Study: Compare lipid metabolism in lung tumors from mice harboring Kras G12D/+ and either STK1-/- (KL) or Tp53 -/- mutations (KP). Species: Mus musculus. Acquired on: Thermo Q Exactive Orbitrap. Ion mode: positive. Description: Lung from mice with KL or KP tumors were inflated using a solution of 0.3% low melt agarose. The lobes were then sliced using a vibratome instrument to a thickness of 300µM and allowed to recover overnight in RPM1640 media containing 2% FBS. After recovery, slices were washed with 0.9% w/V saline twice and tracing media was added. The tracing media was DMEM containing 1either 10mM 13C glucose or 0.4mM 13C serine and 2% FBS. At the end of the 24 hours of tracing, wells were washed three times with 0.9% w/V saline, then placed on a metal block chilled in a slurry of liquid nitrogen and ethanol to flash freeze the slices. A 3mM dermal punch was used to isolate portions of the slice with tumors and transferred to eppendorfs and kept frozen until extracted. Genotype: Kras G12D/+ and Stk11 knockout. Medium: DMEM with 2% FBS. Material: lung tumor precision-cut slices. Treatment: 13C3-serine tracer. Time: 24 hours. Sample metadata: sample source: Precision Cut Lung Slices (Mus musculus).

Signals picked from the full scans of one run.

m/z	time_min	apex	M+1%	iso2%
420.310	6.42	2.8e6	25	3
291.253	6.42	2.4e6	19	-
308.279	6.42	7.2e5	17	-
542.324	6.43	4.0e6	30	5
624.386	6.43	7.3e5	34	-
313.273	6.44	4.4e6	20	2
416.337	6.44	1.9e6	21	-
485.287	6.44	8.1e5	-	-
507.268	6.45	9.6e5	21	-
506.264	6.46	1.5e6	-	-
527.356	6.46	1.3e6	30	-
555.292	6.48	4.3e6	27	4
542.426	6.49	3.3e6	29	7
573.303	6.49	1.9e6	27	9
595.285	6.49	9.8e5	24	-
281.245	6.49	8.3e5	-	-
276.290	6.50	2.3e6	17	-
356.246	6.50	1.2e6	18	8
498.282	6.50	8.5e5	35	89
678.478	6.50	6.0e5	44	14
638.402	6.51	2.9e6	33	8
501.292	6.51	1.0e6	20	-
364.251	6.51	9.2e5	20	8
398.326	6.53	3.9e6	21	3
299.305	6.53	1.0e6	19	-
660.384	6.53	6.2e5	28	-
532.280	6.53	5.9e5	-	-
426.261	6.54	1.6e6	19	4
376.284	6.54	9.1e5	24	-
498.399	6.55	3.3e6	27	4
358.295	6.55	8.3e5	22	-
634.452	6.56	7.4e5	35	-
564.306	6.57	1.2e6	30	-
584.473	6.58	1.1e6	27	-
394.306	6.58	8.3e5	22	-
313.273	6.60	6.4e6	20	2
383.246	6.60	2.2e6	20	4
320.316	6.60	2.1e6	17	-
405.228	6.60	9.6e5	18	-
507.269	6.61	4.3e6	26	4
449.266	6.61	4.2e6	22	3
518.324	6.61	3.9e6	25	5
303.289	6.61	3.5e6	19	-
540.447	6.61	1.9e6	29	5
452.277	6.61	1.3e6	25	6
400.272	6.61	1.1e6	20	-
298.274	6.61	8.0e5	19	-
620.403	6.61	6.4e5	36	-
454.374	6.62	3.2e6	25	6
496.420	6.62	2.7e6	29	5
674.400	6.62	1.9e6	33	5
446.326	6.62	1.2e6	27	-
576.377	6.62	1.1e6	-	-
258.243	6.62	8.5e5	16	-
433.331	6.62	7.9e5	30	-
532.351	6.63	2.8e6	25	5
590.426	6.63	8.8e5	39	8
364.342	6.63	4.4e6	22	2
444.299	6.63	3.5e6	23	5
347.315	6.63	3.4e6	21	-
449.254	6.63	1.6e6	21	5
493.281	6.63	1.1e6	-	-
511.303	6.63	7.7e5	24	-
457.350	6.63	7.1e5	22	-
488.325	6.64	4.9e6	23	4
408.368	6.64	3.3e6	22	-
452.394	6.64	2.8e6	26	-
339.289	6.64	2.6e6	24	-
391.341	6.64	1.5e6	25	-
351.298	6.65	8.9e5	22	19
500.276	6.66	2.6e6	24	5
581.308	6.67	7.2e5	27	-
655.315	6.67	5.9e5	43	-
482.324	6.68	5.2e6	25	4
487.356	6.68	3.3e6	24	-
410.347	6.70	2.4e6	21	-
546.400	6.70	1.1e6	33	-
524.298	6.70	9.6e5	-	-
403.232	6.71	2.8e6	21	-
329.159	6.71	1.2e6	18	-
504.306	6.71	6.9e5	36	-
372.347	6.73	6.4e5	23	-
553.372	6.74	1.7e6	28	6
532.280	6.74	1.5e6	-	-
397.331	6.74	8.7e5	26	-
273.180	6.75	1.9e6	14	-
474.259	6.76	5.9e5	27	-
452.277	6.77	4.4e6	23	5
445.308	6.77	9.6e5	23	-
402.300	6.77	8.6e5	27	-
333.242	6.77	6.5e5	19	-
366.321	6.78	1.2e6	18	57
511.303	6.79	3.5e6	24	5
493.293	6.79	2.9e6	-	-
533.284	6.79	1.6e6	24	-
475.282	6.79	1.2e6	26	-
349.295	6.79	1.2e6	18	-
380.316	6.79	5.9e5	21	-
502.373	6.80	8.2e5	33	-
332.321	6.82	1.2e6	20	-
559.324	6.82	1.0e6	30	-
360.253	6.82	7.7e5	21	-
424.342	6.83	5.8e6	29	3
706.429	6.83	9.0e5	41	10
558.295	6.83	7.4e5	35	-
600.468	6.84	6.7e5	37	-
590.321	6.85	5.8e6	33	6
454.329	6.85	3.3e6	23	3
574.339	6.85	2.7e6	28	6
592.350	6.85	1.3e6	30	7
708.408	6.85	7.6e5	37	-
614.332	6.85	6.2e5	28	-
448.342	6.86	2.7e6	29	4
393.240	6.87	1.1e6	20	-
509.337	6.88	3.8e6	24	4
305.268	6.88	1.7e6	17	-
486.349	6.88	7.2e5	-	-
458.347	6.88	6.5e5	29	-
504.306	6.89	3.4e6	25	3
517.330	6.89	2.9e6	24	5
320.258	6.89	1.9e6	21	-
325.213	6.90	1.3e6	21	-
556.442	6.91	1.0e6	33	7
500.275	6.91	6.8e5	28	-
478.293	6.92	4.9e6	27	6
313.321	6.92	2.9e6	20	-
357.331	6.92	1.1e6	21	-
508.339	6.93	1.1e6	-	-
382.262	6.93	7.8e5	19	-
690.396	6.94	6.3e5	37	-
526.292	6.95	6.6e6	30	10
524.274	6.95	1.3e6	28	-
548.274	6.95	9.9e5	29	9
388.288	6.95	7.7e5	23	-
445.308	6.96	5.7e6	20	3
348.274	6.96	1.5e6	14	-
410.266	6.96	1.4e6	18	-
385.342	6.96	9.7e5	26	-
467.290	6.96	6.3e5	28	-
668.413	6.96	6.3e5	38	-
311.294	6.97	2.8e6	20	-
413.348	6.97	2.0e6	22	-
504.334	6.98	3.4e6	30	5
332.320	6.98	1.4e6	16	9
526.315	6.98	1.2e6	28	-
486.323	6.99	3.2e6	26	-
512.416	6.99	1.5e6	29	-
468.313	6.99	1.1e6	27	-
261.242	6.99	1.1e6	16	-
627.387	7.00	8.5e5	31	-
606.295	7.01	8.8e5	35	-
558.295	7.02	1.4e6	30	-
443.326	7.02	1.4e6	33	6
579.387	7.02	1.2e6	28	-
582.295	7.02	9.4e5	30	-
603.387	7.02	7.5e5	33	-
428.316	7.04	3.0e6	26	4
299.195	7.04	1.0e6	14	-
624.386	7.05	1.4e6	34	9
650.402	7.06	3.3e6	34	-
468.389	7.06	1.8e6	23	5
356.315	7.06	1.4e6	28	-
394.331	7.06	1.4e6	24	-
672.384	7.06	6.8e5	39	-
636.386	7.07	3.0e6	30	-
548.274	7.08	1.4e6	33	-
422.323	7.08	1.2e6	26	-
476.315	7.08	9.3e5	41	-
368.315	7.08	7.6e5	27	-
500.274	7.08	6.8e5	24	-
452.315	7.08	5.9e5	40	-
570.355	7.09	2.4e6	33	7
524.274	7.09	1.5e6	32	-
284.294	7.10	6.5e5	-	-
478.329	7.11	1.9e6	-	-
508.339	7.11	1.9e6	32	-
594.307	7.12	6.5e5	25	-
530.287	7.13	6.4e5	29	-
377.235	7.14	1.7e6	24	5
515.313	7.14	8.4e5	65	-
452.277	7.16	6.7e5	-	-
555.387	7.17	2.1e6	27	-
424.363	7.17	1.9e6	22	-
718.428	7.17	8.1e5	41	-
546.355	7.19	1.9e6	36	6
528.308	7.19	1.2e6	24	-
622.407	7.21	9.0e5	33	-
676.418	7.22	3.2e6	39	6
313.273	7.22	3.0e6	20	-
682.428	7.22	2.6e6	38	9
476.274	7.22	2.0e6	25	6
343.295	7.22	1.4e6	-	-
638.402	7.22	1.3e6	35	11
568.360	7.22	8.1e5	25	-
668.413	7.23	3.1e6	31	8
704.410	7.23	1.6e6	36	-
698.400	7.23	1.1e6	37	-
634.369	7.24	6.6e6	30	5
690.395	7.24	1.6e6	34	-
367.194	7.24	1.4e6	24	10
602.342	7.24	1.4e6	41	-
367.203	7.24	1.4e6	23	10
381.335	7.24	9.6e5	25	-
365.277	7.24	7.4e5	20	-
648.384	7.24	6.7e6	33	6
373.211	7.24	3.4e6	22	-
421.340	7.24	3.3e6	23	13
652.418	7.24	7.7e5	46	-
439.364	7.24	6.1e5	33	-
616.358	7.25	1.5e6	33	-
341.305	7.25	8.5e5	30	-
660.467	7.25	7.6e5	33	-
665.422	7.25	7.0e5	-	-
583.323	7.26	2.7e6	30	5
592.337	7.26	1.8e6	28	-
380.337	7.26	1.6e6	-	-
363.310	7.26	1.4e6	23	7
601.334	7.26	1.4e6	-	-
258.279	7.26	1.0e6	21	-
336.326	7.26	7.9e5	-	-
405.333	7.26	7.2e5	26	-
623.316	7.26	6.3e5	42	-
570.355	7.27	7.1e6	31	5
662.402	7.27	1.2e6	34	-
285.242	7.27	9.3e5	19	-
608.391	7.28	1.1e6	35	-
526.313	7.29	1.5e6	30	-
529.324	7.29	7.1e5	-	-
538.314	7.29	6.3e5	-	-
594.307	7.31	6.5e5	-	-
404.315	7.32	5.8e6	22	-
479.323	7.32	1.1e6	-	-
507.324	7.32	9.1e5	-	-
478.329	7.33	3.1e6	34	-
515.813	7.34	9.4e5	-	-
524.333	7.34	5.9e5	-	-
322.274	7.36	4.2e6	-	-
370.331	7.36	3.1e6	34	-
528.307	7.37	2.5e6	29	-
307.333	7.37	1.4e6	-	-
298.346	7.37	1.3e6	27	-
515.313	7.38	2.0e6	-	-
315.174	7.38	2.2e6	28	-
305.247	7.38	1.1e6	33	-
507.824	7.38	5.9e5	-	-
534.295	7.39	5.1e6	27	-
546.355	7.39	3.1e6	31	-
319.284	7.39	1.2e6	-	-
323.277	7.39	1.2e6	-	-
289.323	7.39	1.1e6	-	-
690.433	7.39	1.0e6	-	-
327.229	7.39	9.1e5	22	-
475.297	7.40	1.9e6	28	25
478.329	7.40	1.1e6	-	-
495.309	7.40	8.0e5	-	-
492.325	7.41	8.2e5	30	-
336.310	7.41	6.4e5	-	-
708.444	7.42	1.7e6	39	-
336.326	7.42	1.3e6	27	-
402.357	7.42	8.6e5	29	-
325.211	7.42	6.4e5	-	-
300.289	7.43	3.5e6	24	-
444.368	7.43	1.2e6	27	-
513.318	7.43	1.2e6	-	-
620.392	7.43	1.2e6	41	-
284.331	7.43	6.1e5	23	-
285.242	7.44	3.3e6	20	-
282.279	7.44	3.1e6	25	-
436.282	7.44	2.2e6	23	6
680.449	7.44	1.4e6	32	12
624.424	7.44	6.2e5	34	-
303.253	7.45	2.4e6	18	-
622.407	7.45	3.8e6	37	-
555.387	7.45	2.5e6	28	-
674.483	7.45	9.9e5	45	13
476.274	7.46	4.6e6	24	6
622.371	7.46	3.8e6	35	6
504.308	7.46	1.1e6	34	9
480.308	7.47	3.7e6	29	5
409.331	7.47	2.2e6	27	-
325.235	7.47	9.4e5	18	-
606.376	7.49	1.2e6	36	-
351.229	7.49	6.4e5	-	-
408.323	7.49	5.8e5	-	-
610.371	7.51	1.5e6	27	6
275.258	7.51	1.4e6	17	-
636.423	7.52	3.1e6	32	7
430.331	7.53	4.7e6	30	4
608.392	7.53	8.6e5	33	-
636.387	7.54	3.7e6	31	5
377.268	7.54	7.1e5	24	-
632.392	7.55	2.1e6	35	-
462.297	7.55	1.2e6	24	-
352.321	7.56	3.0e6	23	-
396.347	7.56	2.5e6	26	5
572.370	7.56	1.5e6	29	6
694.465	7.57	6.3e6	35	8
344.261	7.57	2.0e6	-	-
340.321	7.58	1.6e6	21	-
560.311	7.58	1.2e6	27	11
581.403	7.58	9.6e5	28	-
327.253	7.58	6.6e5	20	-
638.439	7.58	4.6e6	35	8
360.362	7.58	2.9e6	27	-
515.387	7.59	5.9e6	27	4
624.387	7.60	1.0e6	34	-
414.357	7.60	6.0e5	32	-
646.407	7.61	4.7e6	36	6
399.325	7.61	2.0e6	26	-
435.346	7.61	9.6e5	29	-
564.366	7.61	6.2e5	35	-
417.336	7.62	3.7e6	26	4
660.422	7.62	2.2e6	37	6
716.448	7.63	2.2e6	40	-
379.238	7.63	1.1e6	24	-
342.336	7.64	9.0e5	24	-
578.381	7.64	7.7e5	-	-
255.232	7.64	6.1e5	-	-
375.227	7.66	1.0e6	26	-
602.370	7.66	5.8e5	-	-
457.328	7.67	1.6e6	28	-
326.294	7.67	7.9e5	15	-
452.373	7.67	7.8e5	-	-
530.324	7.67	7.8e5	-	-
548.371	7.67	6.9e5	-	-
693.454	7.68	3.7e6	-	-
688.499	7.68	3.6e6	40	11
403.305	7.68	3.3e6	21	-
580.360	7.68	1.6e6	32	-
308.343	7.69	7.6e5	-	-
738.431	7.69	6.5e5	39	-
502.290	7.70	3.6e6	25	4
473.340	7.70	2.5e6	23	-
662.400	7.70	1.4e6	30	-
522.319	7.70	1.1e6	31	-
620.391	7.70	1.0e6	37	-
369.219	7.70	1.0e6	21	-
570.353	7.70	7.2e5	32	-
462.353	7.70	7.0e5	22	-
311.258	7.71	3.4e6	21	-
566.381	7.71	1.3e6	30	-
346.295	7.71	9.2e5	20	-
574.350	7.71	8.6e5	34	-
369.210	7.71	8.5e5	29	-
324.289	7.71	6.8e5	-	-
676.416	7.72	2.1e6	33	-
594.376	7.72	2.0e6	36	7
285.298	7.72	6.6e5	-	-
668.389	7.72	3.2e6	38	-
343.295	7.72	1.9e6	21	-
286.301	7.72	1.2e6	-	-
355.215	7.72	9.4e5	-	-
261.088	7.73	3.1e6	8	-
355.251	7.73	2.9e6	16	-
429.318	7.73	2.1e6	22	-
284.295	7.73	1.6e6	-	-
634.405	7.73	1.3e6	33	-
536.334	7.73	1.3e6	47	-
658.406	7.73	1.0e6	30	-
415.309	7.73	9.2e5	27	20
611.492	7.73	7.8e5	48	-
399.332	7.73	7.5e5	28	-
434.339	7.73	7.4e5	-	-
367.224	7.73	7.3e5	22	-
648.424	7.73	6.6e5	-	-
295.194	7.73	6.5e5	-	-
456.321	7.73	6.4e5	-	-
309.240	7.73	6.1e5	-	-
317.247	7.74	2.6e6	21	-
357.240	7.74	2.4e6	29	-
580.397	7.74	1.6e6	32	-
551.434	7.74	1.5e6	44	-
313.205	7.74	1.0e6	20	-
670.406	7.74	6.7e5	44	-
272.295	7.75	3.9e6	19	-
268.300	7.75	2.7e6	17	-
269.247	7.75	1.2e6	18	-
427.245	7.75	6.2e5	30	-
385.292	7.76	5.8e6	21	2
572.371	7.76	4.2e6	31	7
594.353	7.76	3.6e6	33	6
363.310	7.76	2.7e6	21	-
394.271	7.76	1.8e6	27	-
371.326	7.76	1.1e6	-	-
415.273	7.76	7.7e5	-	-
672.421	7.77	2.7e6	35	8
545.360	7.77	6.7e5	-	-
518.405	7.77	5.9e5	-	-
329.245	7.78	2.3e6	19	-
372.289	7.78	1.2e6	25	-
518.301	7.79	2.0e6	27	8
553.342	7.79	8.9e5	-	-
401.341	7.79	6.7e5	28	-
682.405	7.79	3.1e6	40	6
660.423	7.80	4.2e6	35	6
520.316	7.80	1.6e6	25	-
536.362	7.80	8.9e5	-	-
389.268	7.80	8.5e5	22	-
514.380	7.81	1.3e6	-	-
554.347	7.83	6.2e5	31	-
